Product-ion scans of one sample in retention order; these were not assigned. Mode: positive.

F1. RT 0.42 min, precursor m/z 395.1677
110.0720 (I=999)
129.1028 (I=447)
130.0537 (I=147)
147.0475 (I=129)
147.0778 (I=108)
150.0600 (I=126)
157.0954 (I=248)
166.0610 (I=149)
176.0828 (I=562)
178.1354 (I=384)
205.1029 (I=136)
221.1023 (I=559)
223.1552 (I=359)
249.0955 (I=238)
262.1413 (I=118)
265.0866 (I=142)
267.1100 (I=181)
280.1014 (I=109)

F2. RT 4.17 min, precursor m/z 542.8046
169.1334 (I=136)
187.1060 (I=102)
197.1274 (I=121)
215.1403 (I=148)
229.1547 (I=433)
230.1140 (I=139)
263.1383 (I=545)
297.1945 (I=131)
298.1762 (I=134)
300.1934 (I=147)
331.1604 (I=150)
360.1908 (I=999)
361.1908 (I=156)
395.2669 (I=142)
398.2469 (I=110)
430.2341 (I=121)
455.2781 (I=102)
496.3076 (I=142)

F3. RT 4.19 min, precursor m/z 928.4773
212.1027 (I=148)
229.1546 (I=462)
230.1616 (I=70)
376.1502 (I=258)
423.2325 (I=65)
428.2073 (I=60)
440.2501 (I=999)
441.2514 (I=399)
442.2531 (I=104)
489.2340 (I=279)
490.2394 (I=64)
527.2775 (I=70)
586.2814 (I=56)
700.3312 (I=89)
701.3434 (I=91)
702.3417 (I=68)
912.4442 (I=53)
928.4730 (I=119)

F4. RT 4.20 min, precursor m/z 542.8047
116.0716 (I=280)
120.0806 (I=294)
169.1346 (I=238)
195.1180 (I=147)
197.1247 (I=264)
213.1186 (I=150)
217.1372 (I=163)
229.1541 (I=352)
263.1413 (I=543)
264.1406 (I=167)
296.1959 (I=206)
312.1856 (I=159)
331.1593 (I=174)
344.1876 (I=164)
360.1928 (I=999)
361.1921 (I=195)
363.1975 (I=149)
496.3148 (I=172)

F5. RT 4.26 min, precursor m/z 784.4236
197.1279 (I=373)
211.1400 (I=240)
217.1332 (I=352)
227.1063 (I=280)
244.1267 (I=320)
245.1278 (I=280)
263.1459 (I=211)
294.1786 (I=371)
295.1728 (I=202)
344.1813 (I=999)
344.2305 (I=249)
345.1830 (I=472)
360.1445 (I=245)
441.2508 (I=223)
556.2804 (I=242)
561.7361 (I=228)
588.3040 (I=310)
589.3032 (I=276)

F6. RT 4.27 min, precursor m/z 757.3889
169.1316 (I=149)
183.1529 (I=132)
197.1248 (I=186)
199.1104 (I=199)
211.1501 (I=150)
229.1540 (I=248)
261.1179 (I=137)
299.1032 (I=131)
344.1816 (I=250)
360.1909 (I=518)
361.1964 (I=450)
362.1972 (I=142)
395.2614 (I=147)
459.2680 (I=136)
660.3331 (I=235)
754.4575 (I=135)
755.4599 (I=215)
757.3903 (I=999)

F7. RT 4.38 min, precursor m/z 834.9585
116.0691 (I=228)
229.1537 (I=392)
230.1577 (I=154)
292.1284 (I=252)
360.1917 (I=212)
376.1461 (I=148)
421.1722 (I=292)
473.2726 (I=148)
491.1822 (I=176)
573.2676 (I=214)
689.9003 (I=184)
725.4201 (I=146)
730.3821 (I=216)
780.4503 (I=160)
831.3817 (I=166)
831.4289 (I=174)
832.4647 (I=467)
834.9574 (I=999)

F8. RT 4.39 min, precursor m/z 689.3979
183.1480 (I=523)
201.1271 (I=456)
204.0951 (I=502)
229.1517 (I=999)
230.1148 (I=564)
230.1550 (I=569)
244.1270 (I=419)
245.1169 (I=616)
247.1301 (I=554)
300.1905 (I=414)
301.1502 (I=533)
302.1600 (I=502)
326.2072 (I=471)
415.2090 (I=414)
550.2866 (I=497)
550.8774 (I=497)
576.3799 (I=419)
609.3345 (I=543)

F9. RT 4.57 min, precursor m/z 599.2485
120.0589 (I=121)
132.0777 (I=79)
229.1144 (I=87)
230.0751 (I=140)
279.1246 (I=100)
296.1478 (I=102)
298.1586 (I=85)
331.1065 (I=92)
343.1281 (I=75)
376.1617 (I=174)
377.1623 (I=72)
411.6695 (I=123)
473.1976 (I=999)
473.3040 (I=73)
474.1979 (I=416)
475.2047 (I=73)
479.2266 (I=77)
527.1935 (I=103)

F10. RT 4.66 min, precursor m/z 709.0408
183.1138 (I=115)
200.1391 (I=999)
200.1813 (I=72)
201.1386 (I=73)
227.1041 (I=79)
228.1360 (I=364)
229.1396 (I=117)
230.1464 (I=100)
244.1279 (I=120)
245.1132 (I=147)
344.1752 (I=79)
425.2078 (I=93)
474.7490 (I=66)
632.4908 (I=67)
632.9969 (I=193)
633.3283 (I=199)
633.6595 (I=86)
635.3268 (I=102)

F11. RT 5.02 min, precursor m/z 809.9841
204.0723 (I=90)
279.1661 (I=164)
311.1837 (I=99)
315.1907 (I=83)
360.1888 (I=114)
396.6776 (I=74)
409.2394 (I=72)
473.1285 (I=85)
473.2775 (I=999)
474.2743 (I=279)
475.2786 (I=72)
512.3320 (I=72)
621.8974 (I=72)
641.2853 (I=74)
654.4968 (I=85)
748.3052 (I=86)
749.7959 (I=80)
763.7573 (I=73)

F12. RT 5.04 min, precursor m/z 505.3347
137.0809 (I=116)
138.1302 (I=119)
140.0739 (I=111)
151.0127 (I=111)
164.9338 (I=202)
227.1025 (I=126)
269.0982 (I=98)
289.9908 (I=103)
293.2123 (I=96)
295.1079 (I=113)
298.1551 (I=121)
303.1081 (I=106)
307.1048 (I=106)
321.0623 (I=111)
324.1759 (I=96)
388.6653 (I=119)
392.9331 (I=96)
505.3339 (I=999)

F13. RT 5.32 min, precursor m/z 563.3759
120.0847 (I=138)
123.1208 (I=82)
129.0649 (I=90)
140.9601 (I=115)
189.1295 (I=115)
209.9818 (I=76)
261.9399 (I=106)
332.2433 (I=87)
333.0737 (I=93)
346.8806 (I=85)
390.9776 (I=79)
396.9039 (I=78)
428.9272 (I=89)
434.9551 (I=117)
460.2076 (I=79)
531.2129 (I=93)
543.3127 (I=92)
563.3721 (I=999)

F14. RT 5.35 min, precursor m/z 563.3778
142.1330 (I=86)
145.0295 (I=83)
151.0184 (I=78)
174.9751 (I=83)
233.0942 (I=72)
250.1864 (I=76)
253.0208 (I=74)
271.1075 (I=74)
279.0964 (I=74)
312.9291 (I=104)
315.1732 (I=78)
353.7190 (I=82)
368.8204 (I=94)
392.0392 (I=83)
419.0538 (I=83)
466.6520 (I=87)
514.1429 (I=68)
563.3751 (I=999)

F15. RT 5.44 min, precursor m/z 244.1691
92.0622 (I=134)
103.0514 (I=168)
115.0583 (I=134)
116.0434 (I=136)
118.0415 (I=145)
120.0433 (I=150)
130.0691 (I=145)
142.0501 (I=131)
143.9591 (I=168)
144.0449 (I=155)
158.8311 (I=134)
159.0690 (I=999)
160.0703 (I=159)
161.0503 (I=145)
172.0759 (I=616)
184.0745 (I=323)
242.1553 (I=173)
244.1693 (I=812)

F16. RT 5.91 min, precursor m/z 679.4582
120.0824 (I=125)
169.0749 (I=135)
176.0654 (I=121)
178.1209 (I=149)
216.0715 (I=117)
229.1261 (I=129)
240.0591 (I=113)
270.2047 (I=121)
296.1777 (I=121)
314.1786 (I=182)
386.6928 (I=131)
429.9565 (I=125)
435.8961 (I=117)
444.9364 (I=119)
477.1367 (I=143)
545.0509 (I=127)
677.4221 (I=131)
679.4589 (I=999)

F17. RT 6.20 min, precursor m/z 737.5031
78.0454 (I=106)
126.0272 (I=133)
137.0645 (I=133)
242.9353 (I=112)
264.0576 (I=125)
297.9354 (I=138)
306.9619 (I=103)
360.1634 (I=101)
361.9463 (I=120)
392.9961 (I=112)
437.1909 (I=411)
437.2388 (I=127)
438.1998 (I=222)
545.8914 (I=114)
655.3820 (I=101)
683.2296 (I=118)
706.4107 (I=110)
737.5013 (I=999)

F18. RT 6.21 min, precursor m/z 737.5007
221.1053 (I=86)
280.0193 (I=111)
288.8365 (I=108)
312.1056 (I=94)
325.1705 (I=85)
325.2243 (I=101)
332.1801 (I=219)
338.1779 (I=142)
437.1364 (I=86)
437.1897 (I=207)
438.1907 (I=146)
449.8840 (I=96)
470.2256 (I=86)
507.9390 (I=86)
565.0276 (I=129)
627.0161 (I=96)
633.0537 (I=89)
737.4953 (I=999)

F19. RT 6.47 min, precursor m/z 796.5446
131.0162 (I=245)
134.9984 (I=245)
167.9855 (I=245)
220.0870 (I=245)
251.0921 (I=280)
330.8775 (I=250)
331.2464 (I=194)
354.0880 (I=233)
354.9526 (I=198)
407.3866 (I=271)
473.2874 (I=254)
496.9159 (I=220)
516.1942 (I=211)
572.9186 (I=276)
686.1617 (I=267)
704.9832 (I=233)
710.0488 (I=276)
796.5425 (I=999)

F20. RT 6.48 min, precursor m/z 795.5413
175.1313 (I=132)
194.9967 (I=93)
227.0810 (I=120)
234.1722 (I=107)
338.2404 (I=120)
348.1652 (I=99)
351.2582 (I=142)
398.0279 (I=145)
450.9392 (I=134)
507.7738 (I=134)
508.0202 (I=99)
521.9915 (I=114)
642.0039 (I=107)
644.3633 (I=109)
692.0376 (I=120)
701.8514 (I=134)
733.0307 (I=116)
795.5409 (I=999)

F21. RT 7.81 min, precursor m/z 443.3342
95.0890 (I=116)
138.1351 (I=112)
175.0261 (I=110)
176.0630 (I=141)
177.1197 (I=107)
180.8938 (I=130)
242.2823 (I=144)
258.9723 (I=107)
276.1356 (I=103)
283.2635 (I=144)
300.2875 (I=114)
304.0992 (I=160)
368.0347 (I=110)
373.2242 (I=116)
440.8539 (I=110)
441.3674 (I=107)
441.4426 (I=166)
443.3315 (I=999)

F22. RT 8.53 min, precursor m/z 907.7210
56.0200 (I=100)
176.0685 (I=112)
242.2782 (I=135)
289.8932 (I=145)
324.9143 (I=102)
327.0787 (I=118)
354.2729 (I=116)
379.2823 (I=118)
407.1237 (I=106)
465.3539 (I=999)
466.3558 (I=251)
467.3463 (I=120)
501.9472 (I=100)
519.2648 (I=118)
551.3217 (I=118)
597.2557 (I=127)
612.8738 (I=145)
787.0521 (I=102)

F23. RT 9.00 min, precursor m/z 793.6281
90.8911 (I=159)
108.0440 (I=146)
117.0887 (I=134)
123.0645 (I=134)
178.1192 (I=244)
192.1306 (I=189)
220.1689 (I=393)
221.1730 (I=600)
222.1788 (I=169)
229.1776 (I=134)
236.1610 (I=295)
250.1774 (I=999)
251.1829 (I=175)
266.1729 (I=248)
267.1747 (I=195)
299.2584 (I=138)
362.3019 (I=222)
409.2990 (I=205)

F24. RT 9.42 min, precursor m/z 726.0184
115.0736 (I=67)
132.1041 (I=79)
157.1268 (I=74)
181.0887 (I=71)
186.1267 (I=130)
215.1441 (I=138)
233.1713 (I=162)
251.2880 (I=70)
291.2205 (I=119)
431.8670 (I=73)
510.8256 (I=68)
551.4918 (I=120)
685.4357 (I=999)
685.5215 (I=77)
686.4332 (I=434)
686.5798 (I=73)
687.4346 (I=202)
723.4212 (I=77)

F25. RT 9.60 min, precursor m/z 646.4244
226.9469 (I=140)
239.0871 (I=131)
241.1050 (I=134)
251.1402 (I=143)
254.2814 (I=136)
263.1509 (I=150)
265.1112 (I=145)
280.1572 (I=138)
347.1545 (I=145)
403.2028 (I=317)
534.2989 (I=181)
558.4434 (I=145)
586.4061 (I=188)
587.4045 (I=236)
590.3907 (I=145)
642.9093 (I=215)
644.4200 (I=222)
646.4330 (I=999)

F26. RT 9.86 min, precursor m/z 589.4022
172.8669 (I=83)
177.1376 (I=152)
199.1292 (I=999)
200.1340 (I=81)
217.1243 (I=107)
224.8488 (I=85)
235.0675 (I=81)
257.1001 (I=86)
294.1859 (I=107)
310.3059 (I=88)
353.0713 (I=81)
406.7850 (I=83)
413.2636 (I=152)
414.2686 (I=120)
520.5029 (I=83)
566.8774 (I=102)
587.3641 (I=131)
587.5424 (I=201)

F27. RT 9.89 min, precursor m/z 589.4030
92.9991 (I=168)
107.9762 (I=128)
117.0907 (I=132)
160.0358 (I=119)
199.1296 (I=999)
199.1806 (I=137)
200.1333 (I=115)
202.1147 (I=137)
264.8658 (I=135)
301.1523 (I=123)
309.3419 (I=135)
310.3041 (I=121)
419.2531 (I=132)
450.9910 (I=117)
518.5422 (I=123)
553.3387 (I=121)
586.4487 (I=117)
587.5478 (I=284)

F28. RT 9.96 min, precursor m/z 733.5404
111.8610 (I=130)
115.0761 (I=153)
117.0886 (I=121)
133.0610 (I=139)
133.0862 (I=125)
197.0095 (I=149)
203.1222 (I=135)
244.2975 (I=128)
283.2599 (I=135)
357.2191 (I=139)
378.8134 (I=128)
389.1359 (I=128)
404.0883 (I=167)
566.0179 (I=128)
592.3774 (I=135)
634.6278 (I=135)
672.4388 (I=121)
733.5426 (I=999)

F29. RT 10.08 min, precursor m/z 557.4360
87.0438 (I=95)
176.0686 (I=92)
231.0990 (I=79)
283.2539 (I=75)
292.1350 (I=76)
294.9858 (I=80)
311.3073 (I=95)
312.3113 (I=102)
318.9970 (I=77)
329.1494 (I=76)
330.8394 (I=82)
381.1393 (I=83)
479.3466 (I=88)
501.0216 (I=86)
511.6902 (I=79)
515.3144 (I=102)
554.3462 (I=84)
557.4395 (I=999)

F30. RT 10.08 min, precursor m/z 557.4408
91.9882 (I=64)
111.1163 (I=71)
184.8888 (I=67)
199.1337 (I=61)
211.2172 (I=61)
223.0646 (I=64)
243.1347 (I=61)
251.9387 (I=65)
255.2246 (I=70)
265.2521 (I=70)
282.2815 (I=79)
311.2902 (I=63)
389.3021 (I=67)
421.2518 (I=63)
426.0595 (I=63)
494.5998 (I=96)
515.4210 (I=76)
557.4395 (I=999)

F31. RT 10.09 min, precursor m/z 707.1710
121.0652 (I=122)
169.0783 (I=128)
223.0659 (I=196)
284.8239 (I=170)
300.0610 (I=134)
301.0695 (I=250)
307.8939 (I=120)
355.0695 (I=196)
358.0618 (I=160)
372.0971 (I=152)
373.1275 (I=132)
487.0731 (I=112)
540.9953 (I=116)
541.6382 (I=112)
586.2363 (I=114)
663.2712 (I=120)
677.0423 (I=140)
707.1749 (I=999)

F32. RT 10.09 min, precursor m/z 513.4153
86.0933 (I=87)
125.1344 (I=89)
128.9704 (I=103)
164.9269 (I=92)
176.0688 (I=87)
256.2618 (I=103)
283.2598 (I=148)
328.2632 (I=83)
336.6542 (I=109)
343.1338 (I=83)
371.1672 (I=101)
382.7988 (I=87)
426.7984 (I=98)
444.2635 (I=90)
455.3305 (I=86)
457.3008 (I=86)
474.1386 (I=97)
513.4112 (I=999)

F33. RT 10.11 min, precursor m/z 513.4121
97.0979 (I=31)
118.0801 (I=30)
172.0267 (I=29)
176.0628 (I=25)
210.2236 (I=29)
221.1209 (I=24)
251.1147 (I=25)
251.1620 (I=32)
257.2728 (I=27)
283.2748 (I=64)
336.2589 (I=24)
383.9765 (I=29)
426.9650 (I=33)
471.2969 (I=30)
497.2361 (I=24)
498.3849 (I=25)
511.4144 (I=39)
513.4110 (I=999)

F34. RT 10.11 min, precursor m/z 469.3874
157.0596 (I=42)
163.0525 (I=53)
176.0634 (I=57)
191.9005 (I=47)
273.0913 (I=60)
309.2020 (I=55)
311.0785 (I=121)
336.2480 (I=65)
353.1654 (I=50)
355.1107 (I=50)
394.3608 (I=50)
442.7460 (I=53)
451.3921 (I=51)
461.2694 (I=81)
463.2526 (I=47)
467.2188 (I=48)
467.3547 (I=58)
469.3832 (I=999)

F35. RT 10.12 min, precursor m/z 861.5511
366.2325 (I=113)
415.1737 (I=776)
416.1789 (I=197)
471.2349 (I=865)
472.2392 (I=314)
527.3003 (I=999)
528.3023 (I=483)
529.3065 (I=114)
563.2259 (I=215)
564.2281 (I=154)
581.2385 (I=238)
619.2881 (I=281)
620.2964 (I=150)
637.3021 (I=229)
638.2966 (I=141)
675.3500 (I=242)
693.3650 (I=146)
731.4177 (I=225)

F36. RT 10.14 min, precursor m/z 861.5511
215.1228 (I=155)
415.1730 (I=999)
416.1783 (I=336)
471.2375 (I=906)
527.3008 (I=850)
528.2995 (I=306)
563.2233 (I=280)
581.2436 (I=265)
582.2493 (I=248)
583.2388 (I=256)
583.3698 (I=187)
584.3627 (I=226)
619.3112 (I=291)
637.2944 (I=252)
638.3066 (I=297)
675.3606 (I=327)
731.4100 (I=349)
861.5582 (I=256)

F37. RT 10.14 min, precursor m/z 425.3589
162.0589 (I=68)
173.1889 (I=69)
178.9682 (I=47)
201.1662 (I=84)
226.9946 (I=47)
242.8484 (I=57)
257.1548 (I=60)
309.2509 (I=71)
317.1312 (I=81)
324.3261 (I=68)
324.8096 (I=56)
343.1212 (I=62)
381.2661 (I=56)
382.0079 (I=51)
401.3592 (I=91)
411.1557 (I=87)
412.3659 (I=49)
425.3592 (I=999)

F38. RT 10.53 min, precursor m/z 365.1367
93.0627 (I=312)
106.9667 (I=524)
127.0898 (I=774)
135.0892 (I=687)
162.1430 (I=812)
172.1680 (I=462)
183.1846 (I=487)
184.1692 (I=699)
184.8890 (I=999)
227.0881 (I=549)
236.7694 (I=475)
278.7020 (I=587)
298.9012 (I=562)
347.1959 (I=500)
349.3216 (I=587)
363.1624 (I=287)
363.2646 (I=325)

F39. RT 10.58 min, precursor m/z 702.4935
99.0883 (I=535)
115.0752 (I=436)
177.1200 (I=999)
200.1269 (I=457)
206.1447 (I=724)
273.6958 (I=478)
294.1999 (I=500)
430.8963 (I=471)
467.3128 (I=619)
493.3247 (I=443)
563.3904 (I=443)
569.0715 (I=457)
582.8111 (I=457)
617.3829 (I=478)
659.2955 (I=464)
659.3359 (I=429)
695.1063 (I=450)
698.9570 (I=500)

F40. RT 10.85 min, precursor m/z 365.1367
80.9521 (I=434)
124.1109 (I=565)
142.0193 (I=532)
148.9799 (I=478)
158.9606 (I=608)
162.0515 (I=445)
183.1965 (I=999)
184.1676 (I=619)
185.8955 (I=793)
226.9499 (I=500)
243.1121 (I=673)
261.0653 (I=391)
299.8017 (I=673)
323.1675 (I=445)
344.1385 (I=402)
349.3171 (I=456)
360.6920 (I=510)
363.1767 (I=337)

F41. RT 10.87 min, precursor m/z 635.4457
102.0946 (I=116)
167.0874 (I=120)
173.1256 (I=108)
176.0623 (I=155)
206.8899 (I=112)
208.8791 (I=126)
242.8478 (I=114)
243.9488 (I=128)
292.2148 (I=136)
328.9059 (I=120)
361.8544 (I=106)
447.2314 (I=130)
481.3130 (I=112)
521.3002 (I=122)
523.0317 (I=118)
523.3381 (I=134)
633.4335 (I=553)
635.4453 (I=999)

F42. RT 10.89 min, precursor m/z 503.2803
107.9823 (I=134)
109.1048 (I=151)
125.9423 (I=134)
140.0714 (I=155)
162.0487 (I=155)
162.9965 (I=158)
165.9206 (I=158)
176.0640 (I=151)
182.0878 (I=141)
198.8550 (I=134)
230.0325 (I=158)
239.0805 (I=158)
279.1292 (I=134)
301.2107 (I=179)
394.4473 (I=143)
457.2836 (I=215)
501.3640 (I=280)
503.2822 (I=999)

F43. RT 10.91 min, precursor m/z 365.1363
62.0886 (I=793)
138.0763 (I=630)
162.0472 (I=999)
162.9991 (I=445)
182.8934 (I=532)
183.1866 (I=652)
184.8883 (I=369)
205.9421 (I=434)
209.1640 (I=532)
213.0082 (I=576)
233.1880 (I=500)
275.1184 (I=684)
345.2267 (I=423)
347.2871 (I=489)
349.9038 (I=358)
363.1851 (I=554)
365.1374 (I=304)

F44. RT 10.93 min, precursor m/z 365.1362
83.0837 (I=709)
124.1154 (I=999)
156.1791 (I=709)
160.1139 (I=594)
162.0466 (I=521)
183.1870 (I=999)
184.1704 (I=927)
196.0983 (I=536)
223.1774 (I=478)
296.1576 (I=622)
308.0116 (I=579)
317.2485 (I=550)
322.9890 (I=536)
324.3338 (I=680)
329.1741 (I=999)
347.1805 (I=521)
349.3217 (I=898)
365.1382 (I=579)

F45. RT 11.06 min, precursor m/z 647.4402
94.1216 (I=124)
169.1904 (I=120)
344.8746 (I=126)
357.2625 (I=175)
358.6541 (I=151)
389.2083 (I=129)
406.2265 (I=168)
412.8485 (I=126)
434.2892 (I=129)
465.8425 (I=124)
503.1869 (I=122)
523.1489 (I=144)
531.3974 (I=137)
587.4203 (I=124)
643.5243 (I=148)
644.5030 (I=135)
645.4806 (I=177)
647.4409 (I=999)

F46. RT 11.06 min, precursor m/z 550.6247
86.0925 (I=95)
142.1607 (I=91)
176.0616 (I=120)
186.9041 (I=89)
247.1131 (I=88)
247.2381 (I=86)
253.2633 (I=103)
263.1931 (I=158)
291.1753 (I=86)
312.1578 (I=92)
313.1790 (I=642)
315.1786 (I=89)
352.7193 (I=120)
446.3443 (I=94)
494.8340 (I=98)
547.3248 (I=94)
548.3504 (I=91)
550.6259 (I=999)

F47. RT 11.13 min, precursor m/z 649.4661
96.9220 (I=93)
184.9782 (I=82)
186.8865 (I=72)
188.1141 (I=72)
211.0610 (I=78)
218.1313 (I=79)
225.2197 (I=88)
226.9474 (I=128)
229.0696 (I=72)
244.0558 (I=93)
276.0138 (I=77)
378.2205 (I=89)
424.2308 (I=87)
535.2027 (I=76)
537.3438 (I=81)
588.4323 (I=93)
647.4467 (I=511)
649.4658 (I=999)

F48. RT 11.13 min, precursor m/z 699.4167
87.0457 (I=106)
101.0974 (I=120)
162.0519 (I=83)
179.8448 (I=95)
181.9517 (I=93)
200.1193 (I=93)
226.9536 (I=122)
302.2166 (I=86)
309.3217 (I=79)
364.0570 (I=99)
472.7105 (I=79)
493.1633 (I=92)
495.3819 (I=77)
516.8474 (I=76)
542.9707 (I=77)
559.3514 (I=90)
604.3653 (I=83)
699.4150 (I=999)

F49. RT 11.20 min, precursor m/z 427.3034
88.0763 (I=106)
90.9775 (I=89)
91.8909 (I=92)
158.9678 (I=119)
158.9919 (I=103)
176.0651 (I=213)
184.8903 (I=133)
226.9517 (I=175)
231.1325 (I=113)
242.8433 (I=88)
295.9737 (I=84)
300.7570 (I=125)
311.3112 (I=105)
357.1455 (I=94)
371.1696 (I=95)
425.2123 (I=86)
425.2979 (I=94)
427.3026 (I=999)

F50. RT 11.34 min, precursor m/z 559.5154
158.9662 (I=351)
162.0160 (I=371)
162.0489 (I=378)
176.0654 (I=391)
184.8966 (I=358)
216.9139 (I=365)
226.9562 (I=398)
229.1261 (I=418)
242.2789 (I=358)
334.9042 (I=398)
372.1607 (I=405)
389.1671 (I=365)
393.0395 (I=405)
449.3502 (I=391)
457.2734 (I=621)
487.4352 (I=405)
516.3489 (I=365)
559.5131 (I=999)

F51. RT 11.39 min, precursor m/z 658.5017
90.9782 (I=125)
116.1377 (I=147)
160.0409 (I=118)
216.9253 (I=186)
226.9769 (I=147)
253.8694 (I=125)
359.7526 (I=121)
419.3226 (I=135)
433.2420 (I=137)
451.2996 (I=118)
527.0012 (I=133)
544.3552 (I=121)
544.3741 (I=186)
546.3806 (I=194)
547.3791 (I=141)
591.4876 (I=121)
656.4886 (I=543)
658.4994 (I=999)

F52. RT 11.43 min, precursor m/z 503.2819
162.0506 (I=255)
163.9981 (I=123)
175.0355 (I=121)
183.0683 (I=170)
199.1048 (I=129)
205.0845 (I=112)
238.9516 (I=117)
268.2964 (I=123)
280.9924 (I=134)
299.9770 (I=125)
334.8711 (I=117)
399.2343 (I=195)
433.0121 (I=163)
457.2729 (I=155)
486.3911 (I=140)
500.7574 (I=129)
501.3329 (I=172)
503.2840 (I=999)

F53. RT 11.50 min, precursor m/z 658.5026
90.9784 (I=168)
127.1570 (I=117)
176.0698 (I=121)
177.0485 (I=99)
186.1208 (I=122)
189.0504 (I=99)
218.9364 (I=117)
225.0798 (I=233)
227.1060 (I=147)
489.3199 (I=121)
512.8868 (I=143)
544.3568 (I=96)
546.3764 (I=352)
546.4316 (I=103)
602.4314 (I=137)
655.4462 (I=109)
656.4933 (I=121)
658.5021 (I=999)

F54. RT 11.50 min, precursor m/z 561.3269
90.9727 (I=114)
107.9641 (I=149)
173.0377 (I=118)
176.0671 (I=127)
185.0782 (I=123)
269.9637 (I=125)
282.2848 (I=138)
356.2176 (I=125)
395.3257 (I=134)
448.2017 (I=157)
451.3172 (I=123)
515.3268 (I=174)
558.4348 (I=144)
559.2055 (I=121)
559.3807 (I=814)
559.5164 (I=999)
559.6005 (I=153)
561.3267 (I=439)

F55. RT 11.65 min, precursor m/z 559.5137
65.9289 (I=349)
97.0642 (I=306)
123.1180 (I=320)
176.0671 (I=306)
185.9841 (I=292)
203.1043 (I=264)
216.9181 (I=358)
226.9500 (I=292)
285.0011 (I=292)
326.9365 (I=287)
341.1675 (I=316)
357.1448 (I=306)
429.1927 (I=283)
499.3643 (I=311)
515.3254 (I=283)
516.3281 (I=344)
545.1418 (I=330)
559.5121 (I=999)

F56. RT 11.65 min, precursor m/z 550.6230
161.0174 (I=89)
176.0638 (I=103)
207.8975 (I=79)
210.1104 (I=103)
216.9219 (I=137)
227.1106 (I=79)
256.2589 (I=81)
271.2668 (I=89)
284.8367 (I=87)
294.9361 (I=82)
344.8603 (I=90)
355.1956 (I=99)
365.9650 (I=99)
379.0904 (I=81)
415.1384 (I=99)
417.1214 (I=98)
506.9806 (I=98)
550.6271 (I=999)

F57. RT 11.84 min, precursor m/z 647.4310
162.0440 (I=82)
175.1489 (I=78)
226.9491 (I=148)
301.9778 (I=82)
310.9527 (I=75)
341.9885 (I=82)
371.1647 (I=83)
427.0025 (I=98)
444.0317 (I=80)
447.9107 (I=87)
551.3445 (I=86)
578.3340 (I=83)
607.5745 (I=82)
608.4194 (I=999)
608.9473 (I=75)
609.4225 (I=348)
645.4893 (I=191)
647.4297 (I=266)

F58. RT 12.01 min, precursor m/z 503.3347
83.0035 (I=154)
85.0628 (I=151)
135.0152 (I=154)
150.9088 (I=144)
162.0673 (I=128)
175.0545 (I=151)
176.0839 (I=135)
207.0495 (I=151)
247.2340 (I=182)
252.9021 (I=249)
256.9810 (I=135)
302.0574 (I=125)
371.2192 (I=125)
411.3199 (I=144)
437.0882 (I=163)
457.3290 (I=315)
501.4242 (I=125)
503.3341 (I=999)

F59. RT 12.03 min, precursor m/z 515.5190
91.0052 (I=137)
108.0023 (I=115)
142.9877 (I=117)
162.1057 (I=124)
175.0897 (I=135)
176.1205 (I=259)
203.2490 (I=126)
227.0234 (I=117)
249.2384 (I=128)
257.1601 (I=130)
286.2421 (I=156)
288.3011 (I=119)
302.2359 (I=119)
315.1144 (I=148)
424.3891 (I=145)
470.4501 (I=124)
471.4372 (I=165)
515.5157 (I=999)

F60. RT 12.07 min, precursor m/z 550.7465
82.9636 (I=103)
90.9995 (I=124)
107.9901 (I=162)
135.0319 (I=87)
160.0749 (I=79)
176.1029 (I=81)
204.9574 (I=97)
213.0508 (I=95)
247.2607 (I=81)
261.0437 (I=82)
269.0543 (I=105)
282.3370 (I=86)
301.2372 (I=95)
320.9882 (I=76)
383.3885 (I=95)
458.4684 (I=87)
508.3896 (I=79)
550.7449 (I=999)

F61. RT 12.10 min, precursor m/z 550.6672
98.9926 (I=137)
109.1086 (I=91)
135.0107 (I=139)
158.9827 (I=89)
174.0606 (I=100)
175.0429 (I=96)
176.0754 (I=119)
176.0992 (I=124)
211.0465 (I=93)
298.3658 (I=106)
313.0746 (I=111)
324.3602 (I=113)
358.1698 (I=98)
413.2805 (I=102)
483.0253 (I=91)
504.3678 (I=120)
531.3728 (I=109)
550.6667 (I=999)

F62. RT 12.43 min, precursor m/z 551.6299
132.9828 (I=164)
155.8708 (I=145)
158.0175 (I=148)
162.0526 (I=137)
176.0679 (I=156)
218.9268 (I=145)
226.9584 (I=132)
228.0558 (I=140)
243.9368 (I=135)
338.0361 (I=185)
354.0472 (I=148)
377.2589 (I=148)
386.2505 (I=137)
481.1089 (I=166)
481.2571 (I=148)
548.9418 (I=203)
549.6407 (I=143)
551.6270 (I=999)

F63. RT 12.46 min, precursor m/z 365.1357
90.9801 (I=743)
107.0899 (I=999)
123.1185 (I=634)
156.1393 (I=828)
158.9839 (I=524)
162.0515 (I=597)
162.9917 (I=500)
164.1103 (I=560)
165.9669 (I=707)
183.1842 (I=536)
183.2165 (I=573)
213.0056 (I=536)
237.1085 (I=828)
252.8726 (I=585)
302.0467 (I=670)
323.2711 (I=414)
338.3073 (I=548)
352.3033 (I=767)

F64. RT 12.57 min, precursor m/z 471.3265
90.9818 (I=162)
120.9883 (I=146)
137.0527 (I=178)
172.1099 (I=155)
176.0629 (I=171)
200.9711 (I=295)
202.9943 (I=162)
252.9670 (I=143)
275.9235 (I=143)
304.1122 (I=178)
329.1660 (I=165)
364.9892 (I=171)
405.1472 (I=168)
406.1922 (I=181)
427.2958 (I=197)
430.9788 (I=193)
469.3808 (I=149)
471.3276 (I=999)

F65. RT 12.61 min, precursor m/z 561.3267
158.9644 (I=228)
172.9726 (I=125)
203.0125 (I=185)
216.9236 (I=172)
227.8980 (I=143)
232.9828 (I=159)
237.1155 (I=154)
242.2872 (I=136)
298.9842 (I=141)
310.3111 (I=190)
357.1982 (I=136)
357.8898 (I=143)
516.3251 (I=237)
519.9939 (I=132)
536.3492 (I=132)
559.3798 (I=999)
559.5225 (I=809)
561.3206 (I=490)

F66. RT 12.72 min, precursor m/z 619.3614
175.0529 (I=156)
176.0654 (I=245)
219.9150 (I=138)
233.1745 (I=162)
235.9084 (I=146)
242.2742 (I=164)
258.9351 (I=133)
279.1576 (I=138)
318.2170 (I=154)
346.8594 (I=183)
350.8359 (I=141)
415.2871 (I=164)
461.2494 (I=133)
494.4663 (I=138)
577.1207 (I=133)
583.4033 (I=141)
617.4150 (I=138)
619.3562 (I=999)

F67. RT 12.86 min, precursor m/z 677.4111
115.1073 (I=127)
149.0647 (I=129)
158.9628 (I=124)
175.0330 (I=115)
176.0602 (I=131)
203.1334 (I=136)
229.0961 (I=133)
238.9486 (I=115)
378.2369 (I=113)
467.1931 (I=149)
537.3937 (I=115)
538.3969 (I=160)
583.4071 (I=138)
631.4065 (I=192)
636.9784 (I=136)
674.3782 (I=122)
675.4455 (I=185)
677.4059 (I=999)

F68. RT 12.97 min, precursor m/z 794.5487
45.9247 (I=162)
130.1600 (I=911)
131.1698 (I=146)
132.1017 (I=479)
200.1256 (I=136)
226.9532 (I=168)
439.2089 (I=126)
448.1781 (I=136)
495.2807 (I=198)
551.3275 (I=274)
551.5900 (I=138)
552.3323 (I=504)
555.3408 (I=184)
607.3929 (I=743)
608.3998 (I=344)
663.4575 (I=999)
664.4568 (I=332)
666.5173 (I=130)

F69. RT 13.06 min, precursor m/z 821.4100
158.1193 (I=91)
158.1500 (I=89)
162.1022 (I=141)
215.1406 (I=95)
229.1354 (I=102)
244.9880 (I=94)
311.9279 (I=101)
312.0544 (I=101)
574.3871 (I=98)
576.9771 (I=91)
655.5864 (I=101)
685.4321 (I=999)
685.5862 (I=94)
686.4346 (I=442)
687.4429 (I=114)
688.4468 (I=96)
818.4729 (I=96)
819.1157 (I=108)

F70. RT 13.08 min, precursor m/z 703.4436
134.0145 (I=230)
135.0012 (I=224)
226.9494 (I=495)
302.7003 (I=214)
322.1573 (I=199)
326.7801 (I=205)
362.9146 (I=302)
430.9197 (I=205)
439.1382 (I=230)
496.5855 (I=208)
551.3276 (I=630)
551.4063 (I=208)
607.3879 (I=999)
621.4119 (I=195)
663.4626 (I=639)
685.4470 (I=407)
700.4572 (I=211)
701.4138 (I=835)

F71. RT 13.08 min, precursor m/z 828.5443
124.0875 (I=404)
149.0795 (I=206)
164.1059 (I=136)
164.1176 (I=125)
165.1142 (I=283)
166.0976 (I=999)
167.1027 (I=215)
168.1382 (I=119)
200.9551 (I=132)
226.9534 (I=285)
430.2705 (I=123)
454.9687 (I=115)
534.9628 (I=123)
557.3403 (I=132)
586.1336 (I=130)
605.0587 (I=151)
608.3737 (I=134)
735.2366 (I=121)

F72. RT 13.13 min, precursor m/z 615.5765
158.9635 (I=109)
206.8870 (I=122)
216.9189 (I=250)
226.9474 (I=365)
242.2812 (I=105)
270.9854 (I=97)
324.8911 (I=119)
352.8917 (I=99)
410.8575 (I=126)
412.9017 (I=99)
430.2602 (I=100)
477.0700 (I=104)
520.3618 (I=112)
544.9982 (I=105)
612.4008 (I=146)
613.3306 (I=117)
613.5645 (I=119)
615.5740 (I=999)

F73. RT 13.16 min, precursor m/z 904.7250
124.0885 (I=104)
226.9503 (I=245)
227.9507 (I=107)
241.3048 (I=109)
242.2839 (I=999)
243.2876 (I=165)
362.9306 (I=254)
410.9214 (I=112)
418.8658 (I=112)
430.9179 (I=208)
431.9182 (I=107)
498.8960 (I=113)
607.3945 (I=139)
663.4563 (I=343)
664.4529 (I=245)
665.4624 (I=110)
685.4386 (I=119)
904.7259 (I=259)

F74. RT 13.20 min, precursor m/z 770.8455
78.0887 (I=51)
108.0808 (I=51)
110.0681 (I=112)
111.0898 (I=78)
148.0339 (I=52)
158.9630 (I=75)
198.9771 (I=44)
226.9491 (I=999)
228.9529 (I=47)
242.9180 (I=46)
294.9396 (I=89)
362.9228 (I=158)
430.9119 (I=178)
431.9093 (I=65)
498.9008 (I=60)
566.8951 (I=65)
685.4014 (I=43)
768.5066 (I=44)

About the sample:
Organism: Pseudomonas aeruginosa
Acquired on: maXis
Preparation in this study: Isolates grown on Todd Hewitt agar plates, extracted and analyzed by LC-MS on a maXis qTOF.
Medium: Todd Hewitt agar
Material: clinical isolate from cystic fibrosis patient
Project: CF Strains Todd Hewitt Agar
